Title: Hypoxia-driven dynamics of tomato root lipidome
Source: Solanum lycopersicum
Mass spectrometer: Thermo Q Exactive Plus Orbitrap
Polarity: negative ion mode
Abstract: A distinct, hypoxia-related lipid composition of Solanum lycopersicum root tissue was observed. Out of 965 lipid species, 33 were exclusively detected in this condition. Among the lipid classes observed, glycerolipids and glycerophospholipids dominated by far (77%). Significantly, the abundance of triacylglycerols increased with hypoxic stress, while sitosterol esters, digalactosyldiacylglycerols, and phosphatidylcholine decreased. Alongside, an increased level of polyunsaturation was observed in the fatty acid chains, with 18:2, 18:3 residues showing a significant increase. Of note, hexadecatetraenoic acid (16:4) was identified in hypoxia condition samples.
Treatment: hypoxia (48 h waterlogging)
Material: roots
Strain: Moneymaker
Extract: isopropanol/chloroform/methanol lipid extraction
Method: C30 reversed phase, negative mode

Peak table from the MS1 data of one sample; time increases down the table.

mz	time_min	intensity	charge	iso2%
342.855	14.39	8.1e4	-	-
643.179	14.39	8.1e4	1	-
597.189	14.39	6.7e4	1	-
662.501	14.39	5.6e4	1	-
159.893	14.39	5.3e4	-	-
113.023	14.41	2.0e5	-	-
676.493	14.41	8.5e4	1	-
158.982	14.41	5.6e4	-	-
796.598	14.44	9.7e4	-	-
455.374	14.46	7.4e4	-	-
127.039	14.48	8.9e4	-	-
598.505	14.49	7.1e4	1	-
863.438	14.51	1.6e5	1	19
224.880	14.51	9.2e4	-	-
862.439	14.51	9.1e4	-	-
216.853	14.53	4.1e5	-	-
134.893	14.53	2.8e5	-	-
814.434	14.53	2.5e5	1	13
142.928	14.53	2.0e5	-	-
221.878	14.53	9.9e4	-	-
718.520	14.53	9.7e4	-	-
217.854	14.53	7.5e4	-	-
134.921	14.53	6.9e4	-	-
821.428	14.53	6.1e4	-	-
115.924	14.53	5.2e4	-	-
781.573	14.56	8.2e4	1	-
845.546	14.56	6.6e4	1	-
136.890	14.56	5.7e4	-	-
102.931	14.56	5.2e4	-	-
714.443	14.57	2.3e5	1	-
854.592	14.57	2.0e5	1	15
714.456	14.57	1.7e5	1	-
798.566	14.59	8.6e4	1	-
715.139	14.59	7.6e4	-	-
713.894	14.60	9.7e4	1	-
188.887	14.60	6.8e4	-	-
782.496	14.60	6.1e4	-	-
178.628	14.60	6.1e4	-	-
220.877	14.63	1.5e5	-	-
239.060	14.63	1.3e5	-	-
218.877	14.63	7.5e4	-	-
165.040	14.64	1.5e5	-	-
313.079	14.64	1.1e5	1	-
112.998	14.68	6.9e4	-	-
113.988	14.69	2.9e5	-	-
778.561	14.71	1.1e5	1	15
113.023	14.72	1.3e5	-	-
743.533	14.72	8.8e4	-	-
112.945	14.73	8.1e4	-	-
112.980	14.73	7.9e4	-	-
127.039	14.74	9.9e4	-	-
773.534	14.75	4.3e5	1	13
702.508	14.77	1.7e5	1	-
965.506	14.77	6.0e4	-	-
117.935	14.82	2.5e5	-	-
116.920	14.84	4.8e5	-	-
800.545	14.84	4.6e5	1	-
117.935	14.91	3.1e5	-	-
811.559	14.91	5.7e4	-	-
855.595	14.91	5.2e4	1	-
987.626	14.93	2.4e5	1	23
566.479	14.93	7.6e4	-	-
804.577	14.95	1.1e5	1	-
248.960	14.95	6.0e4	-	-
113.023	14.98	2.3e5	-	-
113.988	15.00	5.1e5	-	-
112.980	15.00	1.4e5	-	-
127.039	15.00	1.0e5	-	-
708.546	15.03	1.7e5	-	-
582.511	15.03	5.7e4	-	-
786.530	15.05	5.7e5	1	17
146.922	15.08	2.9e5	-	-
837.574	15.08	1.5e5	1	17
443.353	15.08	1.2e5	1	-
121.028	15.10	2.7e5	1	-
112.946	15.10	1.8e5	-	-
336.856	15.10	7.9e4	-	-
731.487	15.10	6.9e4	-	-
158.909	15.10	6.8e4	-	-
115.879	15.10	6.4e4	-	-
206.883	15.10	5.3e4	-	-
112.945	15.13	1.5e5	-	-
341.857	15.13	1.1e5	-	-
799.558	15.13	1.1e5	-	-
112.998	15.13	7.8e4	-	-
812.545	15.13	6.2e4	-	-
115.915	15.13	6.0e4	-	-
685.482	15.16	3.7e5	1	12
112.988	15.16	1.8e5	-	-
342.855	15.16	1.4e5	-	-
695.466	15.16	1.0e5	-	-
194.929	15.16	9.0e4	-	-
407.169	15.16	8.1e4	-	-
101.940	15.16	8.0e4	-	-
102.931	15.16	7.8e4	-	-
158.969	15.16	7.5e4	-	-
180.973	15.16	6.4e4	-	-
156.980	15.18	5.9e5	-	-
113.925	15.18	4.9e5	-	-
118.923	15.18	4.0e5	-	-
258.901	15.18	3.3e5	-	-
142.928	15.18	3.1e5	-	-
101.932	15.18	3.0e5	-	-
114.933	15.18	2.9e5	-	-
100.925	15.18	2.7e5	-	-
226.978	15.18	2.3e5	-	-
597.189	15.18	1.9e5	1	-
130.928	15.18	1.9e5	-	-
112.980	15.18	1.8e5	-	-
200.858	15.18	1.7e5	-	-
551.199	15.18	1.1e5	1	-
160.917	15.18	1.1e5	-	-
199.850	15.18	8.9e4	-	-
128.927	15.18	8.9e4	-	-
303.899	15.18	8.4e4	1	-
259.901	15.18	7.6e4	-	-
261.914	15.18	7.1e4	-	-
160.935	15.18	6.8e4	-	-
583.137	15.18	6.3e4	-	-
146.938	15.18	5.4e4	-	-
643.179	15.21	2.1e5	1	16
112.987	15.21	1.7e5	-	-
437.206	15.21	1.0e5	-	-
118.935	15.21	8.6e4	-	-
158.981	15.21	7.8e4	-	-
101.923	15.21	7.4e4	-	-
158.980	15.21	6.8e4	-	-
159.039	15.21	6.7e4	-	-
115.923	15.21	6.5e4	-	-
115.959	15.21	6.5e4	-	-
726.499	15.21	5.7e4	1	-
113.024	15.24	1.6e5	-	-
112.946	15.24	1.4e5	-	-
612.521	15.29	7.2e4	-	-
519.406	15.29	6.0e4	1	-
812.581	15.31	7.1e4	1	-
828.449	15.34	6.0e4	1	-
876.455	15.34	5.9e4	-	-
773.534	15.36	2.8e5	1	13
778.561	15.38	1.8e5	1	15
569.379	15.38	1.1e5	1	-
877.453	15.38	9.2e4	1	-
951.513	15.40	7.7e4	1	-
770.535	15.40	6.8e4	1	-
702.509	15.42	1.5e5	1	-
136.890	15.42	9.2e4	-	-
567.382	15.44	3.4e5	1	-
134.893	15.44	2.7e5	-	-
216.853	15.44	1.4e5	-	-
954.660	15.44	8.5e4	1	-
213.910	15.44	7.9e4	-	-
112.998	15.44	6.5e4	-	-
644.181	15.44	6.4e4	-	-
157.900	15.44	5.3e4	-	-
117.935	15.47	5.8e5	-	-
766.540	15.47	1.5e5	1	-
200.858	15.47	1.4e5	-	-
582.511	15.47	1.1e5	1	-
937.611	15.47	9.6e4	1	19
303.899	15.47	8.3e4	-	-
158.981	15.47	5.6e4	-	-
709.552	15.47	5.3e4	-	-
761.534	15.50	6.0e5	1	12
145.050	15.50	3.7e5	-	-
113.023	15.50	2.2e5	-	-
226.978	15.50	1.2e5	-	-
113.988	15.52	5.4e5	-	-
112.980	15.52	1.5e5	-	-
716.524	15.55	5.8e4	-	-
875.566	15.55	5.1e4	1	-
112.980	15.58	1.4e5	-	-
523.356	15.58	8.7e4	1	40
842.592	15.61	4.4e5	1	14
953.506	15.61	5.7e4	1	-
145.050	15.66	3.3e5	-	-
601.344	15.67	3.4e5	1	63
788.546	15.68	1.5e5	1	15
112.946	15.68	1.2e5	-	-
787.551	15.68	8.7e4	-	-
863.566	15.68	7.7e4	1	-
146.922	15.70	2.9e5	-	-
127.039	15.70	8.5e4	-	-
963.627	15.71	5.6e5	1	18
893.562	15.71	5.1e4	1	-
147.920	15.73	1.6e5	-	-
825.574	15.75	4.8e5	1	18
113.988	15.77	5.0e5	-	-
117.935	15.77	4.1e5	-	-
112.998	15.77	8.4e4	-	-
112.980	15.79	1.6e5	-	-
112.945	15.79	1.6e5	-	-
587.468	15.79	5.3e4	-	-
113.024	15.83	1.2e5	-	-
552.202	15.83	6.8e4	-	-
800.545	15.83	6.0e4	1	-
979.521	15.83	5.2e4	1	-
607.459	15.85	5.4e4	1	-
121.028	15.87	2.4e5	-	-
158.081	15.87	6.7e4	-	-
551.199	15.91	2.7e5	-	-
